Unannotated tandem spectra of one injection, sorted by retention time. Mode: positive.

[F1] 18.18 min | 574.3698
mz,intensity
431.2375,999
375.1757,949
487.3014,278
319.1071,59
415.1955,44
408.1083,43
438.1943,42
267.9266,41
425.9575,40
467.9916,39
479.2774,39
350.2220,38
396.8545,36
550.5084,35

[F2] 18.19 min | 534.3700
mz,intensity
433.2440,999
489.3064,791
432.2408,502
377.1802,394
534.3646,341
376.1775,314
488.3039,126
375.1682,115
431.2314,76
261.9206,31
452.2596,27
127.0689,27
296.6759,25
138.0630,25
171.9739,24

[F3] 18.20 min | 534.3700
mz,intensity
488.3326,999
489.2918,575
432.2400,238
487.4134,120
433.2323,99
431.2622,66
489.8990,29

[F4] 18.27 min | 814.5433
mz,intensity
328.1497,999
629.7451,726
796.5098,668
487.5932,612
489.2544,429
184.0382,291
779.3083,246
488.3925,230
658.4852,226
608.6018,213
795.5127,209
434.2258,174
605.5237,172
431.2601,172
724.4407,165
263.1525,163
667.5109,151
722.2748,149
310.2765,141
665.5106,130
758.3206,128
621.3422,116
499.4126,115
778.3472,114
797.3286,111
683.3942,111
251.2072,109
759.3534,107

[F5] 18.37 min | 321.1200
mz,intensity
265.0543,999
321.1176,419
264.0521,390
263.0493,39

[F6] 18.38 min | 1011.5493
mz,intensity
1011.5407,999
955.4788,456
899.4141,119
543.2568,21
843.3507,20

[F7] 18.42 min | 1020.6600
mz,intensity
1003.5354,999
532.2864,550
930.0686,466
1002.6459,437
533.2490,314
985.5994,183
511.3028,147
1001.8356,145
534.2065,106
932.0135,91

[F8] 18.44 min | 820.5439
mz,intensity
375.1750,999
431.2376,645
487.2998,151
280.2660,133
263.2387,73
319.1118,60
245.2286,41

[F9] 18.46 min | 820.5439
mz,intensity
334.1503,999
487.2897,991
280.1933,383
431.1601,301
375.1886,164
316.2153,103
263.2363,84
245.1520,77
334.8257,59
803.2542,30
488.2605,23

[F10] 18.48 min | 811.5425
mz,intensity
375.1755,999
431.2370,702
184.0745,135
487.3016,100
115.1331,45
351.7900,44
136.9330,43
383.7150,40
718.7773,38
641.3944,37
105.9381,32
602.9089,32
131.1253,31

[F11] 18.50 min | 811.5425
mz,intensity
487.3528,999
325.2428,679
431.3423,260
290.1879,149
375.2339,130
794.6448,61
486.4718,43
488.3370,30
307.2994,29
277.3090,26
262.2535,20

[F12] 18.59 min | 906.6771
mz,intensity
889.6354,999
233.0685,154
465.2267,122
523.4340,119
349.1157,118
407.3195,105
291.2311,98
888.6965,83
657.6180,64
581.5308,56
639.5647,43
831.5494,37
425.3384,35
697.5815,29
367.1691,26
541.4687,26
483.4293,24
890.4866,24
871.6888,23

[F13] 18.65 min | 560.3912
mz,intensity
487.2911,999
543.3566,251
431.2710,111
417.1819,33
542.5931,29
505.2685,27
502.2882,25

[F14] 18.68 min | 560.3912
mz,intensity
487.3369,999
431.2177,152
543.2905,130
542.5956,29
504.2092,28
502.3154,26
525.3838,23

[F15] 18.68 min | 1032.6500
mz,intensity
976.4500,999
920.3873,299
975.4257,185
346.7421,156
277.3336,152
538.9830,137
428.6593,136
376.9863,135
325.9181,129
588.4424,129
598.7618,125
814.9549,123
164.8028,120

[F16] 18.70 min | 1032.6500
mz,intensity
977.5302,999
976.4712,435
1032.6534,186
921.5458,120
920.5903,92
975.8433,73
1015.8059,50
1015.0094,49
940.9137,47
546.3940,31
912.9426,30
909.6079,27
922.5220,25
1017.2994,20

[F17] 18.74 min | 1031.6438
mz,intensity
975.4495,999
919.3821,280
742.3679,91
183.1847,86
376.1614,84
145.0935,80
891.6609,70
401.7764,68
776.8884,65
345.3345,65
92.9026,65
459.5189,65
446.7856,64
173.1072,62
184.9181,60

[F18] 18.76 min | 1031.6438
mz,intensity
975.4989,999
976.4843,320
1014.6907,102
919.4773,66
545.3204,53
979.8431,38
473.1699,31
918.4689,24
544.2725,22
1015.6877,22
912.4338,20

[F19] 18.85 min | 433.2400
mz,intensity
377.1582,999
376.1909,273
320.9578,196
322.8633,91
279.1557,62
215.1740,31
377.8376,28
375.2334,24
244.9874,20

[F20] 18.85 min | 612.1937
mz,intensity
279.1166,999
539.1036,541
223.0535,419
595.1662,416
335.1794,230
271.2077,215
215.1447,140
483.0410,132
565.1556,116
556.1729,76
357.0705,74
407.0076,71
555.1674,59
243.1774,53
260.9949,48
159.0817,47
213.1650,45
500.2506,40
375.1613,39
355.0725,36
163.0172,35
193.0432,31
327.0399,29
147.1183,28
356.0731,27
509.1002,27
500.1123,26
499.1063,25

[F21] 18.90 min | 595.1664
mz,intensity
539.1349,999
565.1826,667
335.1673,384
483.0782,194
279.0997,145
509.1402,129
389.0274,108
271.1985,107
407.0302,78
223.0975,48
215.1253,42
243.1539,21
540.1356,21

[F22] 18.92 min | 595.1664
mz,intensity
539.1078,999
565.1568,625
335.1568,353
483.0655,188
279.0775,153
509.0779,122
389.0114,105
271.1764,98
407.0134,85
215.0777,47
222.9785,44
565.8882,27
243.1564,24
358.9915,20

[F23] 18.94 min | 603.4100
mz,intensity
545.3260,999
547.2535,123
543.2165,84
561.2887,45
548.2701,44
544.4247,41
585.1912,35
505.2939,26

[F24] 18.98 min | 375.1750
mz,intensity
319.1119,999
375.1751,684
263.0491,416

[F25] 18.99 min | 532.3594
mz,intensity
431.2380,999
375.1753,964
487.3009,434
532.3591,82
319.1119,33

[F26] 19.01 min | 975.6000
mz,intensity
488.3359,999
487.2728,597
376.1921,446
489.3174,430
375.2101,406
432.2608,399
431.2678,357
433.3049,178
377.2761,146
319.0995,103
320.1500,78
263.0719,65
264.1015,31

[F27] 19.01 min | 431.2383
mz,intensity
375.1751,999
319.1118,666
263.0491,124

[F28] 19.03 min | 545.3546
mz,intensity
527.4523,999
529.2014,221
184.1856,191
185.0721,174
489.1777,134
525.6121,87
276.3415,39
176.9422,31

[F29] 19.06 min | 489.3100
mz,intensity
433.2751,999
432.3022,275
377.2101,113
376.2056,63
434.0917,24

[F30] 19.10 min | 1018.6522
mz,intensity
531.4456,999
532.3026,896
940.8976,40
533.1965,33
1000.6865,29
905.5170,21
959.7090,20

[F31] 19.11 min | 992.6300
mz,intensity
487.4163,999
507.2961,748
375.1699,232
431.3474,178
501.3056,167
960.4855,159
263.2824,127
925.4521,124
974.8055,114
266.9194,58

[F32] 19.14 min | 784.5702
mz,intensity
298.2310,999
728.6067,348
766.4313,266
487.3287,90
281.2577,62
245.2607,39
263.2425,39
727.9552,27
280.2998,26

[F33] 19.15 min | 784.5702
mz,intensity
298.2332,999
728.5488,484
766.5267,234
487.3969,92
281.3228,38
245.1799,34
263.2063,28
711.5500,24
431.2282,23

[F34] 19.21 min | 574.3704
mz,intensity
375.1739,999
431.2372,981
487.3022,226
319.1160,43
572.6611,41
117.9596,40
338.2891,37
418.9396,34
178.1722,33
472.6759,33
104.1113,33
267.2094,33
191.0351,32
259.1768,32
267.9936,29

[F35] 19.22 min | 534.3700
mz,intensity
377.1810,999
376.1785,819
433.2437,464
432.2426,201
375.1727,157
320.1141,126
321.1174,82
489.3070,54
319.1142,52
431.2339,43
346.8515,27
109.9921,26
116.1152,25
377.1368,25
122.0152,24
201.8040,24
133.0523,23
207.9092,23

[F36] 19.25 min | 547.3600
mz,intensity
487.3329,999
488.3334,302
529.4222,189
530.4543,92
539.2036,34
432.3444,31
184.0984,25
538.2888,21

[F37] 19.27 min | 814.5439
mz,intensity
487.3322,999
698.5483,590
431.3003,443
696.4634,409
375.2365,303
814.5486,208
797.7859,184
771.4607,165
585.5240,126
758.5720,114
685.2848,105
697.6821,105
263.0890,103
629.5244,103
399.4354,102
796.8544,95
779.4174,88
427.5131,76
294.0935,69
333.1310,67
429.1765,66
663.3652,62
177.9981,53
391.7238,53
528.5151,48
290.3146,43
376.1962,42
489.6725,42

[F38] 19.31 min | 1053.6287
mz,intensity
995.5925,999
1036.8293,784
567.4456,652
1035.6675,499
998.3940,353
568.0845,352
509.2702,275
581.4104,248
231.2502,237
958.4689,207
698.0244,206
465.4278,199
412.2934,183
791.6162,179
407.3395,170
920.6860,170
510.4360,165
1019.0237,164
304.1110,147
554.5952,144
746.4750,143
852.2755,138
984.7549,133
551.3572,132
1021.3885,132
340.2421,103
1009.7041,101
241.2624,100

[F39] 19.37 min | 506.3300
mz,intensity
433.2437,999
489.3073,765
377.1803,633
376.1784,366
432.2396,267
375.1628,167
431.2240,86
487.3006,75
319.0973,68
373.1388,47
389.1963,44
488.3057,41
136.0881,41
479.7569,39
101.9336,39
250.0235,39
462.8618,37
93.8810,37
203.9363,37
192.8964,35
99.9051,34

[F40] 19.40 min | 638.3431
mz,intensity
582.2500,999
526.1866,320
581.2471,131
393.0889,112
394.0919,110
525.1843,102
337.0266,65
451.1673,34
470.1261,30
338.0283,27
375.1563,21

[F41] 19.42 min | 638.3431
mz,intensity
582.2590,999
621.3667,169
581.2784,157
583.1346,50
526.2339,38
496.2590,31
620.7143,25
451.2054,21

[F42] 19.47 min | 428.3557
mz,intensity
98.9850,999
359.0307,314
208.9547,150
149.0457,140
341.0204,133
167.0572,80
357.2393,54
316.1956,51
392.3195,46
315.1903,41
119.0863,39
372.2577,38
140.8899,30
163.0576,30
280.7715,29
140.0721,29
399.7903,27
271.1611,27
271.8617,25
228.2914,24

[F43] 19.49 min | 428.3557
mz,intensity
341.1130,999
318.8940,875
411.4137,314
372.3055,254
299.2081,193
383.3932,175
410.2889,173
371.2951,110
373.2278,102
314.1911,91
355.2087,82
208.9925,65
365.3968,56
392.3195,46
396.3769,40
235.2836,35
387.0896,34
369.3261,31
255.1311,26
298.2035,25
370.3823,25
243.1364,25
308.2688,24
146.9962,22
265.1750,22
341.9997,22

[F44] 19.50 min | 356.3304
mz,intensity
286.0124,999
320.2584,829
285.0120,365
268.0003,104
287.0092,41
340.0435,32
91.0585,26
149.8285,25
243.8999,24
221.7824,23
234.0543,23
128.1077,22
341.0327,20

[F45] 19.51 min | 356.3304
mz,intensity
320.2069,999
267.9565,424
269.0146,194
267.0193,155
339.2643,119
338.2390,99
300.2609,72
282.1694,62
296.3088,40
285.9877,40
266.3022,38
270.0632,37
285.0659,33
321.3085,33
311.2984,32
340.1885,30
326.1354,29
284.3066,27
314.3239,24

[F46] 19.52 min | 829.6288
mz,intensity
532.2690,999
531.2651,835
219.1748,102
319.0966,95
663.2174,67
308.9037,62
251.8454,58
418.6688,57
123.1430,54
524.1516,53
614.7620,52
224.1354,52
103.1015,48

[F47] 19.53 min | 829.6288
mz,intensity
532.3453,999
531.2986,890
219.2039,79
811.7195,72
812.6608,55
681.6509,49
342.2783,41
573.4218,38
793.5127,37
533.2858,35
807.0752,33
768.4565,32
434.4420,30
797.4038,30
626.5276,29
771.7430,29
508.7382,28
764.3729,28
539.3276,27
616.3210,26
353.4372,25
688.7584,25
794.5153,24
753.4769,21
643.3063,21

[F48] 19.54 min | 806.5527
mz,intensity
184.0744,999
320.2574,561
370.1768,458
509.2808,325
588.3429,210
621.6642,119
533.0894,112
288.0067,102
714.5795,95
696.7578,94
289.1395,92
315.0386,92
250.1447,88
294.3341,88
124.9635,88
288.1144,81

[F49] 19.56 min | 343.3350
mz,intensity
249.0146,999
233.0377,801
267.0253,660
313.0034,494
172.1163,337
325.0471,286
325.3213,270
242.8299,235
325.2194,203
246.7699,202
205.9799,194
258.0243,193
343.3327,175
99.9373,164

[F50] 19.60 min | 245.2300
mz,intensity
161.1423,999
175.1506,989
189.1599,734
147.0761,725
133.0992,533
163.1357,518
149.1061,459
217.1860,330
135.0798,286
203.1603,280
121.1307,248
119.0891,190
123.1104,139
177.1879,117
109.1049,115
137.1101,112
107.1071,69
81.1032,59
105.1353,52
227.2277,35
57.0834,31
213.0652,29
83.0926,27
91.0891,21
182.1467,21

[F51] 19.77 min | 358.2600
mz,intensity
116.0537,999
288.0088,379
287.0097,270
229.9745,244
286.0118,129
320.2583,78
190.9993,65
170.0006,64
288.9944,63
94.1290,61
244.0788,57
100.9966,56
125.0139,54
108.0131,53
230.7984,46

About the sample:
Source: Mus musculus
Acquired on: LTQ Orbitrap Velos
Preparation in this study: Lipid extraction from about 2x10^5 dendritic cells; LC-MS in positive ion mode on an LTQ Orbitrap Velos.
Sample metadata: time: 8 h; material: dendritic cells; method: lipidomics, positive mode, LTQ Orbitrap Velos; treatment: West Nile virus wild type (WNV-NY)
Data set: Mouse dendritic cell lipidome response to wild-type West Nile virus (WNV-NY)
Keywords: omics, proteomics, West Nile virus
